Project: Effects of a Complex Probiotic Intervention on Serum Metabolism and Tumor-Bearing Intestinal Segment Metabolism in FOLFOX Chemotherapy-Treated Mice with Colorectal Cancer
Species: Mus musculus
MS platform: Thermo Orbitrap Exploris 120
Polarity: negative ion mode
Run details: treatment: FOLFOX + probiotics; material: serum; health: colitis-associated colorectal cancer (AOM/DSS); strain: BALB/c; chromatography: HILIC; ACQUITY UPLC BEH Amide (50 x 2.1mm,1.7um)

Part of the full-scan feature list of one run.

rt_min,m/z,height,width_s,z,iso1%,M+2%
1.99,999.636,2.9e5,3,-,-,-
1.99,99.008,2.6e5,4,-,-,-
2.01,566.380,1.9e6,3,1,41,-
2.01,92.724,1.6e6,3,-,-,-
2.01,973.619,1.4e6,3,1,54,-
2.01,117.055,1.2e6,3,-,-,-
2.01,712.332,4.4e5,3,-,-,-
2.01,612.301,4.1e5,3,-,-,-
2.01,155.001,2.9e5,5,-,-,-
2.01,227.200,2.3e5,15,-,-,-
2.01,112.051,1.5e5,3,-,-,-
2.02,395.098,1.8e6,4,-,-,-
2.02,1079.684,1.1e6,2,-,-,-
2.02,807.499,1.0e6,3,1,57,-
2.02,798.380,9.3e5,4,1,31,34
2.02,156.990,7.3e5,5,-,-,-
2.02,394.102,5.9e5,4,-,-,-
2.02,825.399,4.4e5,3,-,-,-
2.02,528.285,4.0e5,3,-,-,-
2.02,256.093,3.6e5,3,-,-,-
2.02,186.112,3.1e5,3,-,-,-
2.02,492.345,2.6e5,3,-,-,-
2.02,135.030,1.9e5,3,-,-,-
2.02,305.247,1.3e5,3,-,-,-
2.03,971.606,1.8e6,3,1,48,-
2.03,466.293,1.2e6,3,1,30,-
2.03,570.339,1.1e6,3,-,-,-
2.03,526.312,9.7e5,3,-,-,-
2.03,171.027,9.7e5,3,-,-,-
2.03,582.340,8.2e5,3,-,-,-
2.03,810.524,8.2e5,7,-,-,-
2.03,247.012,5.9e5,3,-,-,-
2.03,516.283,5.1e5,3,-,-,-
2.03,615.277,4.8e5,5,-,-,-
2.03,303.048,4.2e5,5,-,-,-
2.03,631.249,3.5e5,3,-,-,-
2.03,92.032,3.4e5,6,-,-,-
2.03,275.056,3.0e5,3,-,-,-
2.04,947.605,1.2e6,3,1,58,-
2.04,516.321,1.0e6,3,-,-,-
2.04,543.339,8.2e5,3,-,-,-
2.04,277.023,7.6e5,6,-,-,-
2.04,248.081,7.2e5,3,-,-,-
2.04,696.367,6.9e5,3,-,-,-
2.04,241.092,5.9e5,3,-,-,-
2.04,217.051,5.0e5,3,-,-,-
2.04,617.272,4.1e5,3,-,-,-
2.04,529.287,4.0e5,3,-,-,-
2.04,330.068,2.8e5,4,-,-,-
2.04,283.067,2.7e5,5,-,-,-
2.04,187.001,2.2e5,13,-,-,-
2.04,148.979,1.7e5,7,-,-,-
2.04,737.534,1.5e5,5,-,-,-
2.05,537.253,7.7e5,3,1,34,-
2.05,564.290,6.7e5,3,-,-,-
2.05,510.234,5.8e5,3,-,-,-
2.05,553.227,5.6e5,3,-,-,-
2.05,464.313,5.4e5,3,-,-,-
2.05,526.208,3.9e5,3,-,-,-
2.05,474.260,2.6e5,3,-,-,-
2.05,288.985,2.5e5,9,-,-,-
2.05,252.979,2.0e5,7,-,-,-
2.05,162.956,1.8e5,7,-,-,-
2.06,115.020,1.4e6,3,-,-,-
2.06,89.046,1.1e6,3,-,-,-
2.06,291.056,1.0e6,5,1,14,-
2.06,610.370,9.7e5,5,1,32,-
2.06,270.974,6.6e5,6,-,-,-
2.06,269.978,2.7e5,5,-,-,-
2.06,189.054,2.7e5,5,-,-,-
2.06,846.582,2.1e5,4,-,-,-
2.06,235.972,1.9e5,7,-,-,-
2.06,764.554,1.4e5,5,-,-,-
2.06,222.010,1.1e5,8,-,-,-
2.07,89.017,1.8e6,4,-,-,-
2.07,89.032,1.6e6,3,-,-,-
2.07,179.055,1.1e6,5,-,-,-
2.07,89.013,1.0e6,4,-,-,-
2.07,901.541,1.0e6,3,1,54,24
2.07,791.588,8.7e5,6,1,50,-
2.07,146.982,4.4e5,7,-,-,-
2.07,924.506,3.4e5,4,-,-,-
2.07,656.355,2.2e5,3,-,-,-
2.07,279.997,2.0e5,7,-,-,-
2.07,313.118,1.9e5,4,-,-,-
2.07,189.975,1.9e5,7,-,-,-
2.07,313.050,1.8e5,5,-,-,-
2.07,219.009,1.8e5,6,-,-,-
2.07,848.596,1.7e5,5,-,-,-
2.07,326.004,1.5e5,5,-,-,-
2.07,874.613,1.4e5,5,-,-,-
2.08,89.030,1.6e6,5,-,-,-
2.08,89.031,1.5e6,3,-,-,-
2.08,71.013,1.1e6,5,-,-,-
2.08,672.349,6.4e5,3,1,28,-
2.08,396.075,3.4e5,3,-,-,-
2.08,255.821,3.2e5,3,-,-,-
2.08,925.746,2.6e5,5,-,-,-
2.08,257.818,2.5e5,3,-,-,-
2.08,263.058,2.2e5,4,-,-,-
2.08,901.697,1.8e5,5,-,-,-
2.08,72.993,1.7e5,5,-,-,-
2.09,377.195,1.4e6,3,-,-,-
2.09,144.066,1.3e6,3,-,-,-
2.09,438.297,1.2e6,3,-,-,-
2.09,89.047,1.1e6,3,-,-,-
2.09,89.001,1.1e6,4,-,-,-
2.09,190.051,7.0e5,6,-,-,-
2.09,542.344,5.4e5,3,-,-,-
2.09,397.071,5.0e5,4,-,-,-
2.09,448.178,4.5e5,4,-,-,-
2.09,114.024,4.3e5,7,-,-,-
2.09,172.017,2.7e5,5,-,-,-
2.09,632.354,1.6e5,4,-,-,-
2.09,303.125,1.6e5,6,-,-,-
2.10,282.251,7.4e5,86,-,-,-
2.10,648.349,5.7e5,3,-,-,-
2.10,330.202,4.4e5,3,-,-,-
2.12,618.339,4.1e5,3,1,32,-
2.12,305.141,3.3e5,5,-,-,-
2.12,119.946,3.1e5,17,-,-,-
2.12,174.001,3.0e5,7,-,-,-
2.12,114.055,1.1e5,16,-,-,-
2.13,540.271,5.6e5,2,1,31,-
2.13,295.128,4.7e5,3,-,-,-
2.13,298.068,1.8e5,6,-,-,-
2.13,620.352,1.4e5,3,-,-,-
2.13,223.081,1.2e5,8,-,-,-
2.13,75.008,1.0e5,6,-,-,-
2.13,285.206,1.0e5,3,-,-,-
2.13,818.587,9.1e4,16,-,-,-
2.13,213.016,8.4e4,5,-,-,-
2.13,242.175,6.6e4,6,-,-,-
2.14,249.077,1.4e6,4,1,6,-
2.14,346.076,7.0e5,3,-,-,-
2.14,368.058,6.2e5,3,-,-,-
2.14,395.095,3.4e5,3,-,-,-
2.14,101.024,2.9e5,26,-,-,-
2.14,248.081,2.6e5,3,-,-,-
2.14,158.060,2.5e5,7,-,-,-
2.14,142.050,2.4e5,3,-,-,-
2.14,275.056,2.1e5,14,-,-,-
2.14,816.572,1.7e5,7,-,-,-
2.14,162.939,1.6e5,26,-,-,-
2.14,233.153,1.2e5,17,-,-,-
2.14,256.092,1.1e5,7,-,-,-
2.14,97.040,1.0e5,6,-,-,-
2.14,970.525,7.6e4,5,-,-,-
2.14,986.498,5.8e4,6,-,-,-
2.14,144.045,5.5e4,15,-,-,-
2.14,643.087,4.5e4,16,-,-,-
2.14,299.258,4.1e4,41,-,-,-
2.15,598.370,1.3e6,3,1,32,-
2.15,151.060,6.1e5,5,-,-,-
2.15,628.380,4.9e5,3,-,-,-
2.15,273.169,2.3e5,3,-,-,-
2.15,601.345,1.5e5,3,1,53,-
2.15,389.289,1.4e5,67,-,-,-
2.15,247.062,1.4e5,11,-,-,-
2.15,844.604,1.3e5,7,-,-,-
2.15,226.995,9.0e4,7,-,-,-
2.15,99.008,7.7e4,14,-,-,-
2.15,274.060,7.1e4,4,-,-,-
2.15,179.988,6.4e4,9,-,-,-
2.15,789.609,5.4e4,5,-,-,-
2.15,889.562,4.7e4,4,-,-,-
2.16,516.271,4.2e5,3,-,-,-
2.16,269.053,2.2e5,4,-,-,-
2.16,131.071,2.0e5,3,-,-,-
2.16,619.455,1.8e5,6,-,-,-
2.16,281.174,8.1e4,5,-,-,-
2.16,116.928,7.9e4,4,-,-,-
2.16,133.031,7.8e4,9,-,-,-
2.16,222.076,7.2e4,3,-,-,-
2.16,581.363,6.8e4,6,-,-,-
2.16,138.019,5.5e4,11,-,-,-
2.17,296.072,4.4e5,4,1,13,-
2.17,155.009,3.7e5,3,-,-,-
2.17,111.019,2.8e5,4,-,-,-
2.17,216.980,2.5e5,4,-,-,-
2.17,594.339,2.0e5,4,1,26,-
2.17,239.986,1.9e5,3,-,-,-
2.17,241.216,1.5e5,66,-,-,-
2.17,257.238,1.1e5,60,-,-,-
2.17,817.576,9.3e4,4,-,-,-
2.17,872.690,8.7e4,6,-,-,-
2.17,413.289,7.4e4,8,-,-,-
2.17,118.992,7.4e4,14,-,-,-
2.17,233.077,7.2e4,3,-,-,-
2.17,171.102,7.0e4,59,-,-,-
2.17,172.029,6.3e4,8,-,-,-
2.17,220.178,5.7e4,22,-,-,-
2.18,215.072,1.6e6,2,-,-,-
2.18,215.053,6.8e5,3,-,-,-
2.18,134.894,4.6e5,15,-,-,-
2.18,185.042,3.5e5,2,-,-,-
2.18,283.190,3.0e5,6,1,17,-
2.18,445.075,3.0e5,3,-,-,-
2.18,231.026,2.9e5,3,-,-,-
2.18,147.065,2.6e5,2,-,-,-
2.18,245.083,1.7e5,4,-,-,-
2.18,136.891,1.6e5,14,-,-,-
2.18,508.071,1.1e5,3,-,-,-
2.18,390.293,5.1e4,5,-,-,-
2.18,257.938,4.7e4,12,-,-,-
2.18,311.185,4.5e4,5,-,-,-
2.18,573.313,4.2e4,4,-,-,-
2.18,467.299,4.2e4,3,-,-,-
2.18,418.324,4.1e4,10,-,-,-
2.18,171.014,3.8e4,5,-,-,-
2.18,126.055,3.3e4,13,-,-,-
2.18,293.211,3.1e4,12,-,-,-
2.20,141.016,1.4e6,7,-,-,-
2.20,287.056,9.1e5,4,-,-,-
2.20,407.278,8.6e5,4,1,27,-
2.20,570.339,5.4e5,3,1,29,-
2.20,231.067,1.7e5,7,-,-,-
2.20,133.050,1.2e5,2,-,-,-
2.20,154.947,9.9e4,17,-,-,-
2.20,241.118,9.9e4,3,-,-,-
2.20,600.349,8.7e4,3,-,-,-
2.20,246.980,7.5e4,38,-,-,-
2.20,160.061,6.1e4,4,-,-,-
2.20,153.991,3.8e4,16,-,-,-
2.20,125.035,2.9e4,14,-,-,-
2.21,496.302,3.5e5,2,1,35,-
2.21,286.060,2.0e5,3,-,-,-
2.21,255.159,1.9e5,4,-,-,-
2.21,257.175,1.8e5,4,-,-,-
2.21,121.029,9.0e4,46,-,-,-
2.21,683.098,8.4e4,9,1,58,-
2.21,199.169,6.5e4,50,-,-,-
2.21,239.058,4.9e4,7,-,-,-
2.21,222.951,4.2e4,24,-,-,-
2.21,863.556,4.1e4,6,-,-,-
2.21,101.060,2.8e4,11,-,-,-
2.22,246.991,5.7e5,3,-,-,-
2.22,277.110,4.0e5,3,-,-,-
2.22,302.054,3.6e5,4,-,-,-
2.22,187.052,2.2e5,5,-,-,-
2.22,106.040,2.1e5,7,-,-,-
2.22,243.898,1.1e5,11,-,-,-
2.22,100.022,4.9e4,3,-,-,-
2.22,250.144,3.5e4,13,-,-,-
2.22,885.488,2.5e4,4,-,-,-
2.22,311.221,2.4e4,3,-,-,-
2.23,165.076,1.8e5,4,-,-,-
2.23,279.126,1.2e5,3,-,-,-
2.23,556.323,8.8e4,4,-,-,-
2.23,187.056,8.5e4,5,-,-,-
2.23,157.011,8.5e4,5,-,-,-
2.23,232.997,6.5e4,5,-,-,-
2.23,187.108,3.8e4,5,-,-,-
2.23,604.286,3.4e4,10,-,-,-
2.23,79.957,2.6e4,10,-,-,-
2.24,263.093,2.0e5,4,-,-,-
2.24,540.329,1.8e5,4,1,29,-
2.24,117.055,1.1e5,6,-,-,-
2.24,173.025,9.7e4,15,-,-,-
2.24,262.097,5.6e4,3,-,-,-
2.24,171.946,4.9e4,5,-,-,-
2.24,223.133,2.9e4,10,-,-,-
2.26,90.027,1.2e6,7,-,-,-
2.26,215.072,1.1e6,3,-,-,-
2.26,73.029,7.0e5,4,-,-,-
2.26,214.076,3.1e5,6,-,-,-
2.26,747.562,1.4e5,4,1,45,-
2.26,288.082,7.7e4,3,-,-,-
2.26,188.971,7.0e4,4,-,-,-
2.26,207.050,5.5e4,5,-,-,-
2.26,243.967,5.4e4,9,-,-,-
2.26,804.574,5.0e4,4,-,-,-
2.26,187.009,4.6e4,4,-,-,-
2.26,289.036,4.4e4,11,-,-,-
2.26,271.227,4.0e4,40,-,-,-
2.26,564.329,3.7e4,3,-,-,-
2.26,161.026,3.4e4,4,-,-,-
2.26,167.836,3.3e4,9,-,-,-
2.27,306.057,1.8e6,4,1,11,-
2.27,242.077,8.6e5,4,1,11,-
2.27,328.038,8.6e5,4,1,9,-
2.27,217.052,3.3e5,7,1,11,-
2.27,153.030,2.0e5,4,-,-,-
2.27,202.986,2.0e5,6,1,15,-
2.27,344.012,1.8e5,4,-,-,-
2.27,127.001,1.8e5,7,-,-,-
2.27,301.020,1.5e5,4,-,-,-
2.27,158.118,1.5e5,4,-,-,-
2.27,487.130,1.4e5,4,-,-,-
2.27,188.092,1.3e5,3,-,-,-
2.27,395.098,1.1e5,5,-,-,-
2.27,183.040,1.1e5,4,-,-,-
2.27,350.063,1.1e5,3,-,-,-
2.27,355.074,1.1e5,3,-,-,-
2.27,162.982,8.9e4,40,-,-,-
2.27,216.055,8.7e4,8,-,-,-
2.27,316.993,6.9e4,3,-,-,-
2.27,303.017,6.7e4,4,-,-,-
2.27,189.112,6.6e4,3,-,-,-
2.27,244.058,5.4e4,3,-,-,-
2.27,269.057,5.2e4,3,-,-,-
2.27,302.098,5.1e4,4,-,-,-
2.27,523.253,4.8e4,3,-,-,-
2.27,569.362,4.6e4,5,-,-,-
2.27,278.053,4.1e4,4,-,-,-
2.27,171.831,3.2e4,13,-,-,-
2.27,225.051,3.2e4,4,-,-,-
2.27,148.040,3.1e4,26,-,-,-
2.27,259.062,2.9e4,8,-,-,-
2.27,331.031,2.8e4,5,-,-,-
2.27,331.263,2.7e4,15,-,-,-
2.27,394.102,2.6e4,4,-,-,-
2.28,249.185,5.8e4,4,-,-,-
2.28,401.971,4.1e4,3,-,-,-
2.28,245.893,3.8e4,12,-,-,-
2.28,115.076,3.1e4,10,-,-,-
2.29,209.948,5.3e5,12,1,15,16
2.29,225.926,1.1e5,19,-,-,-
2.29,169.833,5.0e4,12,-,-,-
2.29,599.318,4.7e4,3,-,-,-
2.29,126.904,3.6e4,18,-,-,-
2.29,557.222,3.2e4,9,-,-,-
2.29,213.882,3.1e4,3,-,-,-
2.31,141.016,1.5e6,4,-,-,-
2.31,393.263,9.6e4,4,-,-,-
2.31,190.858,8.0e4,20,-,-,-
2.31,163.839,7.1e4,12,-,-,-
2.31,165.837,6.7e4,13,-,-,-
2.31,192.855,5.8e4,11,-,-,-
2.31,217.877,3.6e4,20,-,-,-
2.31,172.830,3.0e4,19,-,-,-
2.31,215.014,2.6e4,14,-,-,-
2.32,357.213,4.1e5,3,1,15,-
2.32,556.360,2.0e5,3,-,-,-
2.32,346.139,3.8e4,3,-,-,-
2.32,212.111,3.8e4,17,-,-,-
2.32,263.164,3.6e4,4,-,-,-
2.32,185.118,2.7e4,23,-,-,-
2.33,119.034,1.7e5,14,-,-,-
2.33,321.136,1.3e5,3,-,-,-
2.33,307.154,8.2e4,5,-,-,-
2.33,194.045,6.1e4,5,-,-,-
2.33,308.000,3.5e4,17,-,-,-
2.33,308.088,3.1e4,11,-,-,-
2.33,271.190,3.0e4,12,-,-,-
2.33,135.045,2.9e4,9,-,-,-
2.33,642.361,2.6e4,5,-,-,-
2.33,228.027,2.3e4,13,-,-,-
2.34,277.073,5.6e5,10,-,-,-
2.34,276.076,1.3e5,11,-,-,-
2.34,145.014,1.2e5,7,-,-,-
2.34,843.656,1.1e5,3,1,58,-
2.34,205.028,9.9e4,17,-,-,-
2.34,216.980,7.7e4,4,-,-,-
2.34,274.103,5.8e4,15,-,-,-
2.34,283.067,4.7e4,13,-,-,-
2.34,253.049,4.6e4,3,-,-,-
2.34,165.019,2.5e4,21,-,-,-
2.36,141.016,1.5e6,3,-,-,-
2.36,230.996,7.7e5,4,1,9,6
2.36,410.199,9.1e4,4,1,26,-
2.36,357.134,4.5e4,5,-,-,-
2.36,267.159,4.5e4,5,-,-,-
2.36,353.929,2.9e4,3,-,-,-
2.36,97.029,2.5e4,5,-,-,-
2.37,269.175,1.4e5,5,1,16,-
2.37,346.024,3.5e4,9,-,-,-
2.37,345.137,3.0e4,8,-,-,-
2.37,186.076,2.8e4,5,-,-,-
2.37,172.097,2.6e4,4,-,-,-
2.38,257.175,1.4e5,5,1,18,-
2.38,261.124,8.6e4,2,-,-,-
2.38,278.076,5.1e4,12,-,-,-
2.38,412.215,3.7e4,4,-,-,-
2.38,223.169,3.6e4,5,-,-,-
2.38,282.032,2.4e4,8,-,-,-
2.40,179.055,2.5e5,11,1,8,-
2.41,215.032,9.6e5,10,1,6,32
2.41,256.058,5.9e5,5,1,10,34
2.41,269.087,3.4e4,11,-,-,-
2.41,280.102,2.6e4,4,-,-,-
2.41,190.071,2.5e4,4,-,-,-
2.42,283.077,1.7e6,5,1,9,-
2.42,188.082,2.0e5,5,1,11,-
2.43,103.035,6.8e5,13,-,-,-
2.43,242.051,6.3e5,10,1,7,2
2.43,285.093,2.6e5,4,-,-,-
2.43,386.199,1.5e5,4,-,-,-
2.43,222.097,6.6e4,4,-,-,-
2.43,273.090,6.5e4,4,-,-,-
2.43,319.139,3.2e4,3,-,-,-
2.43,251.078,2.4e4,3,-,-,-
2.45,258.074,9.5e4,4,-,-,-
2.45,367.104,8.9e4,8,-,-,-
2.45,229.007,6.7e4,7,-,-,-
2.45,236.078,5.9e4,5,-,-,-
2.45,531.278,5.9e4,4,-,-,-
2.45,525.033,4.5e4,3,-,-,-
2.45,144.102,3.8e4,4,-,-,-
2.45,175.097,3.7e4,4,-,-,-
